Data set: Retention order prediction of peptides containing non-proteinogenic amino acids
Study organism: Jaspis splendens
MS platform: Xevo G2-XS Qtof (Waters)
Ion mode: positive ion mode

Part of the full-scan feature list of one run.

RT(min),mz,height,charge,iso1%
0.05,117.937,8.1e2,-,-
0.11,97.973,7.9e2,-,-
0.14,96.961,6.9e2,-,-
0.15,145.928,1.1e3,-,-
0.15,117.939,7.7e2,-,-
0.23,186.956,8.5e2,-,-
0.24,145.929,1.1e3,-,-
0.30,97.969,7.9e2,-,-
0.32,97.970,6.8e2,-,-
0.35,158.959,8.3e2,-,-
0.39,117.934,9.6e2,-,-
0.44,186.955,8.0e2,-,-
0.49,141.958,2.0e3,-,-
0.50,117.934,9.2e2,-,-
0.51,158.961,1.2e3,1,14
0.52,186.956,8.8e2,-,-
0.57,97.968,8.2e2,-,-
0.62,145.929,1.4e3,-,-
0.62,158.960,9.3e2,-,-
0.65,158.962,9.6e2,-,-
0.67,145.927,8.6e2,-,-
0.68,186.953,7.3e2,-,-
0.68,186.957,7.9e2,-,-
0.69,158.962,1.2e3,-,-
0.69,117.933,9.1e2,-,-
0.69,145.929,1.2e3,-,-
0.76,226.948,6.9e2,-,-
0.76,226.951,1.2e3,-,-
0.92,158.960,9.4e2,-,-
0.92,145.929,1.6e3,-,-
0.93,186.956,1.0e3,-,-
0.93,141.958,1.6e3,-,-
0.94,172.976,1.4e3,-,-
0.94,131.951,1.6e3,-,-
0.94,163.976,8.1e2,-,-
0.94,126.972,6.9e2,-,-
0.95,128.950,6.8e2,-,-
0.95,172.973,7.5e2,1,11
1.00,131.950,9.6e2,-,-
1.09,128.950,7.5e2,-,-
1.11,131.949,8.8e2,-,-
1.15,117.935,6.7e2,-,-
1.18,141.958,1.8e3,-,-
1.20,186.956,7.1e2,-,-
1.21,158.960,8.7e2,-,-
1.26,158.964,9.8e2,-,-
1.26,221.083,7.0e2,-,-
1.29,158.960,9.5e2,-,-
1.30,117.934,1.0e3,-,-
1.32,186.957,6.8e2,-,-
1.41,158.961,1.2e3,-,-
1.42,145.929,1.4e3,-,-
1.45,186.956,7.2e2,-,-
1.53,158.961,1.2e3,-,-
1.56,186.956,8.4e2,-,-
1.59,145.931,1.4e3,-,-
1.62,332.996,9.9e2,-,-
1.63,158.961,1.1e3,-,-
1.63,118.032,9.6e2,-,-
1.66,145.929,1.3e3,-,-
1.67,186.955,9.9e2,-,-
1.67,158.958,8.4e2,-,-
1.68,117.934,8.2e2,-,-
1.69,145.925,7.2e2,-,-
1.71,117.937,7.3e2,-,-
1.74,141.956,9.5e2,-,-
1.76,145.929,1.2e3,1,12
1.76,186.957,1.0e3,-,-
1.78,145.927,8.1e2,-,-
1.79,186.955,1.2e3,1,11
1.79,145.930,1.1e3,-,-
1.80,117.934,7.4e2,-,-
1.81,145.927,7.3e2,-,-
1.83,96.961,8.9e2,-,-
1.83,141.954,7.9e2,-,-
1.85,141.956,7.9e2,-,-
1.85,158.961,1.8e3,-,-
1.88,158.967,1.0e3,1,9
1.92,346.099,7.7e2,-,-
1.94,399.006,1.8e3,-,-
1.94,185.046,7.3e2,-,-
1.95,400.010,6.8e2,-,-
1.95,107.049,1.5e3,-,-
1.95,346.096,7.4e2,-,-
1.96,184.042,6.4e3,-,-
1.96,158.964,1.1e3,-,-
2.02,145.930,8.3e2,-,-
2.05,186.956,1.2e3,-,-
2.05,141.957,1.1e3,-,-
2.06,145.928,7.6e2,-,-
2.09,145.930,7.4e2,-,-
2.14,186.952,8.7e2,-,-
2.21,186.956,1.1e3,1,7
2.21,96.962,8.5e2,-,-
2.22,186.954,9.8e2,-,-
2.23,158.961,1.9e3,-,-
2.25,186.956,1.1e3,-,-
2.27,96.960,1.1e3,-,-
2.27,184.042,1.3e3,-,-
2.32,145.929,8.2e2,-,-
2.33,96.964,8.2e2,-,-
2.39,186.958,8.6e2,-,-
2.43,744.206,3.1e3,-,-
2.43,186.956,8.9e2,-,-
2.44,743.202,9.0e3,-,-
2.44,745.204,8.7e2,-,-
2.46,186.957,8.1e2,-,-
2.47,186.954,8.1e2,-,-
2.50,96.961,1.1e3,-,-
2.52,186.956,1.1e3,-,-
2.54,141.959,7.4e2,-,-
2.58,141.958,8.0e2,-,-
2.59,186.953,7.1e2,-,-
2.60,141.958,1.0e3,-,-
2.60,186.957,8.5e2,-,-
2.64,286.033,9.9e2,-,-
2.64,219.086,1.3e3,-,-
2.65,519.141,8.0e2,-,-
2.65,286.029,1.2e3,-,-
2.66,256.037,1.0e3,-,-
2.66,284.033,1.7e4,1,15
2.66,301.060,6.7e3,1,12
2.67,202.060,7.0e2,-,-
2.67,286.031,9.9e2,-,-
2.69,186.953,6.9e2,-,-
2.71,186.958,9.0e2,-,-
2.73,96.960,7.1e2,-,-
2.78,158.961,1.7e3,-,-
2.78,96.962,7.4e2,-,-
2.78,186.955,1.0e3,-,-
2.79,344.148,7.3e2,-,-
2.81,141.958,7.9e2,1,11
2.84,96.960,8.1e2,-,-
2.85,158.961,2.2e3,1,7
2.85,316.152,7.0e2,-,-
2.87,332.185,8.1e3,-,-
2.87,167.070,6.8e2,-,-
2.88,333.189,1.7e3,-,-
2.96,660.336,8.4e3,1,26
2.96,346.163,1.1e3,-,-
2.97,186.954,7.3e2,-,-
2.97,330.170,3.2e5,1,20
2.97,659.333,2.0e4,-,-
2.97,329.162,6.8e2,-,-
2.99,346.165,9.1e2,1,18
3.08,186.956,9.4e2,1,10
3.12,96.960,7.5e2,-,-
3.17,141.959,6.9e2,1,14
3.23,330.169,1.4e3,1,17
3.25,255.051,8.8e2,-,-
3.26,237.039,2.0e3,-,-
3.26,209.044,1.1e3,1,17
3.27,209.046,1.2e3,-,-
3.27,255.048,7.8e2,-,-
3.30,141.961,7.1e2,-,-
3.30,186.955,7.0e2,1,18
3.31,330.167,8.9e2,-,-
3.31,96.961,7.6e2,-,-
3.38,330.170,6.7e2,-,-
3.39,360.179,7.5e2,-,-
3.40,291.087,2.7e3,1,15
3.40,139.039,1.0e3,-,-
3.40,123.045,9.6e2,-,-
3.40,330.167,7.0e2,-,-
3.40,289.070,1.9e3,1,26
3.40,186.955,9.2e2,-,-
3.42,123.043,6.8e2,-,-
3.42,139.038,6.9e2,-,-
3.46,330.170,1.4e3,-,-
3.56,186.956,7.3e2,-,-
3.59,180.037,8.7e2,-,-
3.59,179.034,7.7e3,-,-
3.60,272.972,1.2e3,1,22
3.60,177.018,1.3e3,-,-
3.61,195.027,8.3e2,-,-
3.68,186.955,8.2e2,-,-
3.81,186.958,6.6e2,-,-
3.92,416.107,9.2e2,-,-
3.92,434.116,2.4e4,1,21
3.92,919.136,6.8e2,-,-
3.93,433.113,1.0e5,-,-
3.93,367.082,6.8e2,1,16
3.93,397.089,6.7e2,-,-
3.93,415.102,4.4e3,-,-
3.93,313.068,1.0e3,1,26
3.93,416.104,9.8e2,-,-
3.94,337.070,6.7e2,-,-
3.94,436.119,7.7e2,-,-
3.94,918.142,7.5e2,-,-
4.01,209.044,7.6e2,-,-
4.01,237.039,9.5e2,1,12
4.02,186.956,7.8e2,-,-
4.05,275.057,8.2e2,-,-
4.06,301.034,2.2e3,-,-
4.06,319.045,7.5e3,-,-
4.06,273.039,5.2e3,-,-
4.06,333.059,1.3e3,-,-
4.07,137.023,8.0e2,-,-
4.07,320.049,1.3e3,-,-
4.08,349.055,2.5e3,-,-
4.09,449.106,1.7e3,-,-
4.09,333.062,1.2e3,-,-
4.09,301.037,1.7e3,-,-
4.13,231.028,7.0e2,-,-
4.14,463.123,6.4e3,1,25
4.21,158.961,1.3e3,-,-
4.23,186.956,7.0e2,-,-
4.34,158.961,1.3e3,-,-
4.36,165.054,3.2e3,-,-
4.36,148.046,1.1e3,-,-
4.37,423.038,9.7e2,-,-
4.38,147.044,9.8e3,-,-
4.39,304.999,9.4e2,-,-
4.41,148.049,8.1e2,-,-
4.46,158.960,1.5e3,-,-
4.49,433.111,7.0e2,-,-
4.54,158.961,1.0e3,1,10
4.55,149.045,1.0e3,-,-
4.61,158.961,1.2e3,-,-
4.66,158.960,9.7e2,-,-
4.71,179.070,4.6e4,1,12
4.71,178.066,6.6e2,-,-
4.71,161.059,2.4e3,1,16
4.72,147.044,2.9e3,1,10
4.73,277.986,9.9e2,-,-
4.75,161.060,1.5e3,-,-
4.76,161.057,1.5e3,-,-
4.83,158.961,1.0e3,-,-
4.86,334.064,1.7e3,-,-
4.86,301.034,2.0e3,-,-
4.87,347.076,8.1e2,-,-
4.87,333.060,8.6e3,-,-
4.87,363.070,2.5e3,-,-
4.87,273.039,2.4e3,1,13
4.87,137.022,8.1e2,-,-
4.95,155.051,9.1e2,-,-
4.96,183.078,2.2e3,1,11
4.96,158.961,1.0e3,-,-
4.96,155.047,1.1e3,1,8
5.06,158.959,8.4e2,-,-
5.07,158.962,8.6e2,1,14
5.12,210.084,2.3e3,-,-
5.12,678.139,1.1e3,1,47
5.13,209.081,1.8e4,-,-
5.13,191.070,5.0e4,1,12
5.13,307.999,8.0e2,-,-
5.14,193.075,7.8e2,-,-
5.14,208.073,2.3e3,-,-
5.17,307.997,7.1e2,-,-
5.18,208.074,1.5e3,-,-
5.19,208.072,1.0e3,-,-
5.24,158.957,7.2e2,1,13
5.27,258.084,5.6e3,-,-
5.28,257.081,3.4e4,-,-
5.28,259.084,7.5e2,-,-
5.33,158.961,9.2e2,-,-
5.34,158.959,8.2e2,-,-
5.36,158.963,8.4e2,-,-
5.38,303.050,1.6e4,1,18
5.39,273.038,8.0e2,-,-
5.39,274.045,6.9e2,-,-
5.39,302.039,9.7e2,-,-
5.40,274.047,7.1e2,-,-
5.41,301.034,3.2e3,-,-
5.43,302.040,7.7e2,-,-
5.44,158.959,7.2e2,-,-
5.50,341.283,8.4e2,-,-
5.50,301.031,1.0e3,-,-
5.53,301.038,8.8e2,-,-
5.56,158.960,9.2e2,-,-
5.57,303.051,1.6e3,-,-
5.63,158.961,8.7e2,-,-
5.68,303.054,8.1e2,-,-
5.78,158.960,8.2e2,-,-
5.80,277.990,6.9e2,-,-
5.81,162.063,3.7e3,1,9
5.81,588.109,7.5e2,1,34
5.82,161.059,3.2e4,-,-
5.82,179.070,1.6e4,1,12
5.82,274.016,8.3e2,-,-
5.90,158.962,7.1e2,-,-
5.95,158.960,7.3e2,-,-
5.95,179.068,8.5e2,-,-
6.03,158.965,7.4e2,-,-
6.07,137.058,8.2e2,-,-
6.07,162.063,6.0e3,-,-
6.08,274.015,8.3e2,-,-
6.08,161.060,5.1e4,-,-
6.08,179.070,2.8e3,-,-
6.08,137.060,8.1e2,-,-
6.09,588.107,1.1e3,-,-
6.11,179.077,7.7e2,-,-
6.22,226.180,1.7e3,-,-
6.26,158.962,7.7e2,-,-
6.35,229.085,2.0e3,1,12
6.35,271.095,8.4e2,-,-
6.36,270.084,6.8e2,-,-
6.38,271.096,7.3e2,-,-
6.44,354.028,6.7e2,-,-
6.44,257.081,5.4e4,1,18
6.44,578.065,1.1e3,-,-
6.45,566.066,9.8e2,-,-
6.45,578.067,9.6e2,-,-
6.49,259.083,9.1e2,-,-
6.63,257.079,9.2e2,-,-
6.66,257.081,1.1e3,-,-
6.69,603.080,8.8e2,-,-
6.73,603.076,8.5e2,1,35
7.00,167.068,6.7e2,-,-
7.06,167.069,1.3e3,-,-
7.06,401.159,1.3e3,-,-
7.08,167.069,1.1e3,-,-
7.09,243.092,8.8e2,-,-
7.10,199.073,7.8e2,-,-
7.11,240.078,8.7e2,-,-
7.12,243.091,1.4e3,-,-
7.13,223.065,6.7e2,-,-
7.14,242.089,1.2e4,-,-
7.15,241.086,6.3e4,-,-
7.15,243.089,1.3e3,-,-
7.16,240.076,1.2e3,-,-
7.17,433.183,9.4e2,-,-
7.17,240.080,7.3e2,-,-
7.18,243.093,9.8e2,-,-
7.27,242.090,7.7e2,-,-
7.36,223.074,9.9e2,-,-
7.37,223.078,1.2e3,1,23
7.38,330.137,8.4e2,-,-
7.38,199.078,1.1e3,-,-
7.41,344.149,1.1e3,-,-
7.42,199.076,1.3e3,-,-
7.42,243.091,1.1e3,-,-
7.43,241.086,4.4e4,-,-
7.43,121.028,1.4e4,1,10
7.43,335.089,7.4e2,-,-
7.43,331.133,8.4e2,-,-
7.44,199.074,1.5e3,-,-
7.44,344.152,9.7e2,-,-
7.44,223.074,2.1e3,1,14
7.44,242.089,8.4e3,1,12
7.45,312.095,7.2e2,-,-
7.47,344.148,1.0e3,-,-
7.47,330.133,5.5e3,-,-
7.47,229.085,1.4e3,-,-
7.47,331.137,1.3e3,-,-
7.48,335.086,7.9e2,-,-
7.48,243.087,6.8e2,-,-
7.49,335.091,8.4e2,-,-
7.49,331.133,9.4e2,-,-
7.51,312.099,1.3e3,-,-
7.52,331.135,7.8e2,-,-
7.55,270.089,1.2e3,-,-
7.56,270.089,1.4e3,-,-
7.56,271.096,2.0e4,1,18
7.56,313.106,9.9e3,1,23
7.57,348.142,6.6e2,-,-
7.83,111.020,7.3e2,-,-
7.87,233.145,7.0e2,-,-
7.88,277.108,7.4e2,-,-
7.91,297.622,1.3e3,-,-
7.91,251.158,7.6e2,-,-
7.92,277.107,1.1e3,-,-
7.92,163.074,1.1e3,-,-
7.92,241.086,7.2e2,-,-
7.93,233.142,1.2e3,-,-
7.93,231.138,5.8e4,-,-
7.94,250.152,6.3e3,-,-
7.94,203.142,1.0e3,-,-
7.94,249.148,3.3e4,-,-
7.94,297.622,1.6e3,-,-
7.94,401.177,1.0e3,-,-
7.95,525.247,7.3e2,2,45
7.95,298.620,7.4e2,1,33
7.96,232.141,9.7e3,-,-
7.96,251.155,7.8e2,-,-
7.96,461.266,7.0e2,-,-
7.96,401.681,6.7e2,-,-
7.97,297.621,1.1e3,-,-
7.99,277.108,7.5e2,-,-
8.04,250.149,1.0e3,-,-
8.05,258.120,7.1e3,1,13
8.06,273.111,7.7e2,-,-
8.06,256.109,3.5e3,-,-
8.07,257.117,4.1e4,-,-
8.07,511.210,4.0e3,-,-
8.08,111.022,6.6e2,-,-
8.08,232.141,6.8e2,-,-
8.08,512.215,1.5e3,1,22
8.12,111.025,7.1e2,-,-
8.17,256.108,1.5e3,-,-
8.27,223.072,7.8e2,1,16
8.28,121.028,1.8e3,-,-
8.29,241.085,3.0e3,1,18
8.31,223.075,8.7e2,-,-
8.34,111.020,1.1e3,-,-
8.34,90.509,7.3e2,-,-
8.42,386.160,1.1e3,-,-
8.43,354.112,6.8e2,-,-
8.45,354.106,8.4e2,-,-
8.46,111.023,7.6e2,-,-
